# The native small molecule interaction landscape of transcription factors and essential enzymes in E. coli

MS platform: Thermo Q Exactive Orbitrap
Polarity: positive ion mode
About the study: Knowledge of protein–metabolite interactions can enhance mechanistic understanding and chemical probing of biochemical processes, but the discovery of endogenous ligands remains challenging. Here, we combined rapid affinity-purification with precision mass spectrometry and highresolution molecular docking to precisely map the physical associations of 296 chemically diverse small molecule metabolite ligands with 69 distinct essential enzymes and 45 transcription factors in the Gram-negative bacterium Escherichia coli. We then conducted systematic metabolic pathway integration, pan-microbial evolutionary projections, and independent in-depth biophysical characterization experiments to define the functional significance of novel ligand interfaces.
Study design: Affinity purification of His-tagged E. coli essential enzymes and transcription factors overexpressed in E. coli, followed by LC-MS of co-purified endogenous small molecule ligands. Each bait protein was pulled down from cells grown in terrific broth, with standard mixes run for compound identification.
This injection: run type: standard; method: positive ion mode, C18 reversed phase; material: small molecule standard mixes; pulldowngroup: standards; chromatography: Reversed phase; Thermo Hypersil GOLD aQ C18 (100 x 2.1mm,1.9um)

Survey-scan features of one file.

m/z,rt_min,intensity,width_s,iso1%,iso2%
233.011,3.10,1.6e5,6,-,-
207.081,3.10,1.0e5,4,-,-
187.005,3.10,1.0e5,4,-,-
201.021,3.10,8.0e4,4,-,-
205.016,3.10,7.7e4,6,-,-
235.076,3.10,7.5e4,4,-,-
265.020,3.10,7.1e4,4,-,-
189.006,3.10,7.1e4,4,-,-
283.063,3.10,6.6e4,4,-,-
306.207,3.10,5.5e4,6,-,-
218.024,3.10,5.4e4,4,-,-
232.040,3.10,4.8e4,4,-,-
241.055,3.10,4.8e4,4,-,-
221.097,3.10,4.7e4,4,-,-
233.048,3.10,4.6e4,4,-,-
273.168,3.10,4.4e4,8,-,-
320.150,3.10,4.4e4,4,-,-
213.233,3.10,4.3e4,14,-,-
217.066,3.10,4.2e4,4,-,-
260.035,3.10,3.6e4,4,-,-
189.044,3.10,3.4e4,6,-,-
332.936,3.10,3.3e4,4,-,-
209.077,3.10,3.2e4,4,-,-
236.035,3.10,3.1e4,4,-,-
267.048,3.10,2.7e4,4,-,-
370.250,3.10,2.7e4,16,-,-
250.050,3.10,2.5e4,4,-,-
301.075,3.10,2.4e4,7,-,-
189.021,3.10,2.0e4,4,-,-
203.021,3.10,1.9e4,4,-,-
356.186,3.10,1.9e4,11,-,-
221.060,3.10,1.9e4,4,-,-
217.038,3.10,1.6e4,4,-,-
169.050,3.10,1.6e4,23,-,-
281.175,3.10,1.3e4,20,-,-
481.855,3.10,1.3e4,73,-,-
161.133,3.10,1.1e4,22,-,-
188.925,3.10,9.2e3,31,-,-
327.076,3.12,3.0e4,4,-,-
285.094,3.12,3.0e4,3,-,-
390.159,3.12,1.9e4,10,-,-
212.985,3.12,1.6e4,13,-,-
231.121,3.12,1.5e4,7,-,-
229.144,3.12,1.4e4,21,-,-
314.223,3.12,1.4e4,12,-,-
290.160,3.12,1.3e4,36,-,-
352.296,3.12,1.2e4,18,-,-
251.092,3.14,6.3e4,8,-,-
253.108,3.14,4.0e4,8,-,-
304.134,3.14,2.9e4,6,27,-
185.115,3.14,2.6e4,6,-,-
191.071,3.14,2.2e4,21,-,-
272.270,3.14,1.4e4,11,-,-
257.138,3.14,1.0e4,29,-,-
329.159,3.14,9.5e3,21,-,-
189.091,3.14,9.3e3,22,-,-
304.170,3.15,1.3e5,6,23,-
275.113,3.15,5.7e4,4,-,-
352.161,3.15,5.2e4,7,-,-
277.144,3.15,3.2e4,6,-,-
357.116,3.15,2.8e4,6,-,-
345.336,3.15,9.5e3,12,-,-
226.894,3.15,8.9e3,10,-,-
242.285,3.17,1.6e5,6,16,-
207.102,3.17,8.0e4,7,-,-
359.147,3.17,3.6e4,4,-,-
318.192,3.17,2.5e4,18,-,-
221.190,3.17,2.4e4,9,-,-
203.180,3.17,2.3e4,10,-,-
205.086,3.17,2.0e4,57,-,-
236.016,3.17,1.6e4,98,-,-
265.108,3.19,1.9e5,4,16,-
287.089,3.19,3.4e4,4,-,-
384.229,3.19,2.0e4,8,-,-
231.048,3.19,1.6e4,63,-,-
280.889,3.19,1.0e4,8,-,-
376.233,3.19,9.3e3,4,-,-
164.967,3.19,9.2e3,14,-,-
306.942,3.19,7.5e3,10,-,-
355.116,3.21,1.9e5,6,21,-
307.181,3.21,8.6e4,6,-,-
195.066,3.21,7.2e4,7,-,-
378.192,3.21,3.7e4,4,-,-
221.081,3.21,3.1e4,6,-,-
181.071,3.21,3.0e4,12,-,-
433.059,3.21,2.8e4,4,-,-
193.087,3.21,2.2e4,21,-,-
163.061,3.21,2.0e4,20,-,-
218.212,3.21,1.9e4,7,-,-
310.286,3.21,1.5e4,16,-,-
277.171,3.21,1.5e4,6,-,-
339.143,3.21,1.4e4,13,-,-
200.201,3.21,1.1e4,29,-,-
255.971,3.21,1.1e4,6,-,-
192.175,3.21,9.8e3,8,-,-
234.900,3.21,9.5e3,7,-,-
250.031,3.21,9.3e3,8,-,-
158.017,3.21,8.8e3,9,-,-
261.043,3.23,7.6e4,6,-,-
211.094,3.23,5.8e4,6,-,-
274.159,3.23,3.2e4,8,-,-
275.058,3.23,2.6e4,6,-,-
203.128,3.23,2.3e4,7,-,-
291.123,3.23,2.3e4,7,-,-
394.223,3.23,1.9e4,7,-,-
285.134,3.23,1.6e4,11,-,-
275.164,3.23,1.6e4,21,-,-
266.981,3.23,1.5e4,10,-,-
250.125,3.23,1.4e4,35,-,-
360.181,3.23,1.3e4,4,-,-
341.916,3.23,9.3e3,9,-,-
191.104,3.25,1.4e5,4,-,-
269.048,3.25,7.0e4,6,-,-
197.077,3.25,3.3e4,83,-,-
330.127,3.25,3.2e4,7,-,-
237.139,3.25,2.5e4,6,-,-
322.952,3.25,2.3e4,83,-,-
177.993,3.25,2.2e4,126,-,-
227.201,3.25,2.0e4,158,-,-
230.074,3.25,1.8e4,12,-,-
181.050,3.25,1.6e4,37,-,-
157.123,3.25,1.3e4,9,-,-
247.242,3.25,9.6e3,32,-,-
248.985,3.27,3.0e4,13,-,-
297.148,3.27,2.5e4,13,-,-
311.148,3.27,1.5e4,14,-,-
275.132,3.27,1.4e4,9,-,-
448.097,3.27,1.4e4,9,-,-
185.154,3.27,1.3e4,82,-,-
261.112,3.27,1.2e4,25,-,-
159.117,3.27,1.1e4,17,-,-
382.307,3.28,9.4e4,13,25,-
320.150,3.28,4.2e4,4,-,-
225.132,3.28,4.2e4,107,-,-
364.296,3.28,3.7e4,12,-,-
213.113,3.28,2.9e4,19,-,-
265.016,3.28,1.6e4,8,-,-
689.205,3.28,1.4e4,8,-,-
227.176,3.28,9.8e3,10,-,-
350.911,3.28,9.7e3,13,-,-
439.880,3.28,8.1e3,8,-,-
163.039,3.30,1.2e5,8,11,-
474.175,3.30,4.0e4,4,-,-
245.118,3.30,2.9e4,12,-,-
187.073,3.30,1.7e4,4,-,-
328.321,3.30,1.2e4,68,-,-
159.084,3.30,1.0e4,30,-,-
217.086,3.30,8.6e3,7,-,-
308.165,3.32,4.2e4,4,-,-
255.066,3.32,3.5e4,6,-,-
309.169,3.32,2.3e4,12,-,-
269.139,3.32,1.8e4,26,-,-
247.027,3.32,1.7e4,6,-,-
164.079,3.32,1.7e4,9,-,-
299.126,3.32,1.5e4,9,-,-
241.144,3.34,1.6e5,7,14,-
263.126,3.34,1.2e5,6,13,-
324.196,3.34,1.2e5,6,24,-
326.176,3.34,9.1e4,6,34,-
199.100,3.34,7.2e4,4,-,-
342.207,3.34,6.4e4,4,-,-
191.107,3.34,5.5e4,7,-,-
334.187,3.34,4.8e4,7,-,-
205.123,3.34,3.4e4,8,-,-
341.069,3.34,2.1e4,6,-,-
279.102,3.34,1.9e4,9,-,-
233.118,3.34,1.8e4,8,-,-
251.023,3.34,1.8e4,10,-,-
368.307,3.34,1.7e4,58,-,-
283.154,3.34,1.6e4,36,-,-
171.138,3.34,1.5e4,63,-,-
359.170,3.34,1.2e4,6,-,-
309.132,3.34,1.1e4,25,-,-
267.035,3.36,8.0e4,5,-,-
252.066,3.36,6.8e4,5,-,-
305.105,3.36,4.9e4,4,-,-
203.068,3.36,4.6e4,10,-,-
262.051,3.36,4.5e4,5,-,-
237.092,3.36,4.5e4,5,-,-
238.050,3.36,4.1e4,4,-,-
220.051,3.36,4.0e4,11,-,-
243.071,3.36,3.5e4,4,-,-
404.174,3.36,2.6e4,7,-,-
191.022,3.36,2.4e4,4,-,-
364.999,3.36,2.2e4,4,-,-
267.160,3.36,2.0e4,35,-,-
441.068,3.36,1.9e4,4,-,-
209.070,3.36,1.7e4,4,-,-
237.074,3.36,1.5e4,4,-,-
237.064,3.36,1.5e4,4,-,-
266.082,3.36,1.5e4,4,-,-
265.069,3.36,1.4e4,4,-,-
265.144,3.36,1.2e4,29,-,-
271.154,3.36,1.2e4,11,-,-
211.170,3.36,1.1e4,20,-,-
293.138,3.36,1.1e4,10,-,-
267.144,3.36,1.1e4,7,-,-
305.246,3.36,1.1e4,38,-,-
339.180,3.36,1.1e4,12,-,-
235.063,3.38,1.7e5,6,-,-
209.097,3.38,1.0e5,8,-,-
234.055,3.38,9.9e4,5,-,-
249.024,3.38,7.5e4,8,-,-
464.374,3.38,7.3e4,7,-,-
191.059,3.38,6.2e4,4,-,-
469.278,3.38,5.0e4,4,-,-
223.112,3.38,4.3e4,6,-,-
235.027,3.38,3.9e4,5,-,-
233.081,3.38,3.8e4,5,-,-
249.042,3.38,3.6e4,7,-,-
344.271,3.38,3.5e4,4,-,-
219.052,3.38,3.4e4,5,-,-
283.116,3.38,2.9e4,4,-,-
226.952,3.38,2.8e4,7,-,-
334.952,3.38,2.5e4,5,-,-
280.043,3.38,2.2e4,4,-,-
251.165,3.38,2.0e4,28,-,-
225.043,3.38,1.7e4,4,-,-
401.164,3.38,1.5e4,4,-,-
197.154,3.38,1.4e4,49,-,-
325.164,3.38,1.4e4,18,-,-
307.191,3.38,1.2e4,33,-,-
199.133,3.38,1.2e4,29,-,-
249.149,3.38,1.1e4,23,-,-
301.165,3.38,1.0e4,17,-,-
173.079,3.40,8.2e4,66,-,-
219.081,3.40,5.2e4,9,-,-
251.000,3.40,5.0e4,3,-,-
337.191,3.40,4.1e4,4,-,-
209.115,3.41,1.9e5,6,-,-
203.037,3.41,8.4e4,8,-,-
258.149,3.41,6.4e4,5,-,-
259.063,3.41,5.6e4,8,-,-
274.143,3.41,4.5e4,7,-,-
200.164,3.41,3.5e4,6,-,-
245.101,3.41,3.5e4,8,-,-
191.086,3.41,3.0e4,3,-,-
179.064,3.41,1.9e4,13,-,-
476.977,3.43,1.8e5,4,-,-
379.091,3.43,1.6e5,4,-,-
259.039,3.43,1.4e5,4,-,-
263.112,3.43,1.4e5,4,-,-
291.066,3.43,1.1e5,4,-,-
216.992,3.43,1.1e5,4,-,-
290.926,3.43,9.3e4,5,-,-
320.055,3.43,7.6e4,4,-,-
284.961,3.43,7.4e4,6,-,-
366.027,3.43,7.1e4,4,-,-
165.051,3.43,6.6e4,3,-,-
206.053,3.43,5.2e4,4,-,-
415.084,3.43,4.9e4,4,-,-
288.029,3.43,4.1e4,4,-,-
203.989,3.43,4.0e4,8,-,-
369.067,3.43,3.5e4,10,-,-
164.966,3.43,3.4e4,6,-,-
602.165,3.45,1.8e5,4,-,-
198.982,3.45,1.5e5,4,-,-
358.071,3.45,1.5e5,4,-,-
282.135,3.45,1.5e5,5,-,-
339.102,3.45,1.3e5,4,-,-
403.108,3.45,1.3e5,4,-,-
466.948,3.45,1.2e5,4,-,-
365.029,3.45,1.2e5,4,-,-
388.067,3.45,1.2e5,4,-,-
637.201,3.45,1.1e5,4,-,-
385.097,3.45,1.1e5,4,-,-
349.058,3.45,1.1e5,6,-,-
243.198,3.45,1.0e5,7,-,-
289.036,3.45,1.0e5,4,-,-
379.118,3.45,9.9e4,4,-,-
325.076,3.45,9.8e4,4,-,-
365.073,3.45,9.6e4,4,-,-
385.046,3.45,9.4e4,4,-,-
447.093,3.45,9.3e4,5,-,-
171.028,3.45,9.1e4,5,-,-
175.642,3.45,8.4e4,4,-,-
350.217,3.45,8.3e4,6,-,-
286.957,3.45,8.2e4,5,-,-
371.021,3.45,7.7e4,4,-,-
397.074,3.45,7.4e4,4,-,-
298.014,3.45,7.3e4,4,-,-
348.051,3.45,7.2e4,4,-,-
439.095,3.45,7.0e4,5,-,-
153.052,3.45,6.6e4,6,-,-
521.004,3.45,6.5e4,5,-,-
688.326,3.45,4.2e4,5,-,-
276.910,3.45,4.2e4,8,-,-
302.045,3.45,3.9e4,4,-,-
394.322,3.45,3.3e4,21,-,-
463.127,3.46,1.9e5,4,-,-
477.104,3.46,1.2e5,3,-,-
366.312,3.46,8.3e4,28,-,-
447.148,3.46,8.1e4,3,-,-
223.055,3.46,5.6e4,4,-,-
336.201,3.46,5.2e4,13,-,-
228.175,3.46,3.9e4,8,-,-
257.011,3.46,3.8e4,6,-,-
660.309,3.46,3.4e4,19,-,-
421.322,3.46,2.4e4,18,-,-
351.031,3.48,1.7e5,3,-,-
223.028,3.48,1.6e5,5,-,-
266.023,3.48,1.6e5,5,-,-
241.065,3.48,1.4e5,5,-,-
205.017,3.48,1.2e5,5,-,-
299.003,3.48,1.1e5,5,-,-
266.995,3.48,1.1e5,5,-,-
275.040,3.48,1.0e5,5,-,-
294.019,3.48,1.0e5,5,-,-
252.008,3.48,9.6e4,4,-,-
251.021,3.48,9.4e4,4,-,-
251.049,3.48,8.1e4,4,-,-
237.043,3.48,7.7e4,5,-,-
255.080,3.48,7.5e4,4,-,-
284.034,3.48,6.6e4,5,-,-
301.032,3.48,6.5e4,3,-,-
270.018,3.48,6.2e4,4,-,-
319.044,3.48,6.1e4,8,-,-
206.995,3.48,6.0e4,7,-,-
243.061,3.48,5.8e4,4,-,-
281.011,3.48,5.6e4,5,-,-
225.006,3.48,5.5e4,4,-,-
269.032,3.48,5.1e4,4,-,-
366.919,3.48,4.9e4,4,-,-
269.061,3.48,4.0e4,10,-,-
252.019,3.48,3.8e4,5,-,-
241.038,3.48,3.7e4,4,-,-
256.966,3.48,3.3e4,4,-,-
439.806,3.48,3.2e4,35,-,-
328.239,3.48,3.0e4,30,-,-
350.175,3.49,5.7e4,5,-,-
446.165,3.49,4.9e4,57,-,-
425.827,3.49,4.9e4,58,-,-
337.105,3.49,4.3e4,12,-,-
193.123,3.49,3.5e4,42,-,-
172.033,3.49,1.6e4,19,-,-
287.055,3.51,7.1e4,7,-,-
292.227,3.51,5.6e4,5,-,-
390.312,3.51,4.5e4,28,-,-
258.222,3.51,4.1e4,4,-,-
285.042,3.51,3.5e4,4,-,-
295.929,3.51,2.7e4,16,-,-
309.908,3.51,2.3e4,16,-,-
248.968,3.51,2.3e4,12,-,-
321.254,3.51,2.3e4,15,-,-
213.113,3.51,2.2e4,17,-,-
273.043,3.51,1.9e4,4,-,-
248.901,3.51,1.7e4,18,-,-
191.071,3.51,1.4e4,15,-,-
408.322,3.53,1.7e5,25,29,-
336.175,3.53,1.7e5,5,30,-
199.076,3.53,7.2e4,5,-,-
334.129,3.53,6.5e4,4,-,-
269.048,3.53,6.3e4,4,-,-
185.096,3.53,4.5e4,4,-,-
164.026,3.53,4.0e4,5,-,-
308.900,3.53,3.9e4,58,-,-
155.107,3.53,3.3e4,191,-,-
213.149,3.53,2.0e4,16,-,-
155.070,3.53,1.9e4,17,-,-
189.978,3.53,1.8e4,16,-,-
290.175,3.53,1.7e4,16,-,-
233.081,3.53,1.6e4,15,-,-
177.055,3.53,1.5e4,15,-,-
208.884,3.53,1.4e4,15,-,-
222.000,3.55,2.6e4,15,-,-
292.925,3.55,1.9e4,19,-,-
177.957,3.55,1.9e4,19,-,-
315.179,3.55,1.7e4,7,-,-
182.065,3.55,1.7e4,13,-,-
182.903,3.55,1.5e4,11,-,-
231.970,3.55,1.4e4,16,-,-
305.202,3.56,8.3e4,8,27,-
286.144,3.56,6.0e4,4,-,-
275.058,3.56,2.7e4,5,-,-
217.144,3.56,2.0e4,4,-,-
338.281,3.56,1.9e4,9,-,-
198.985,3.56,1.5e4,11,-,-
231.066,3.56,1.2e4,6,-,-
294.958,3.56,1.2e4,10,-,-
227.128,3.58,6.0e4,24,-,-
249.113,3.58,5.4e4,16,-,-
318.134,3.58,2.9e4,4,-,-
272.855,3.58,2.1e4,18,-,-
231.102,3.58,2.0e4,12,-,-
236.113,3.58,1.7e4,15,-,-
418.190,3.58,1.6e4,9,-,-
151.076,3.58,1.6e4,14,-,-
175.076,3.58,1.5e4,14,-,-
261.025,3.60,8.8e4,7,-,-
267.121,3.60,7.6e4,8,-,-
279.035,3.60,3.9e4,6,-,-
175.115,3.60,3.8e4,7,-,-
263.089,3.60,3.5e4,6,-,-
332.070,3.60,3.0e4,8,-,-
313.073,3.60,2.2e4,4,-,-
189.131,3.60,2.0e4,6,-,-
341.196,3.60,1.7e4,16,-,-
269.117,3.60,1.6e4,13,-,-
263.063,3.60,1.5e4,6,-,-
255.102,3.60,1.2e4,7,-,-
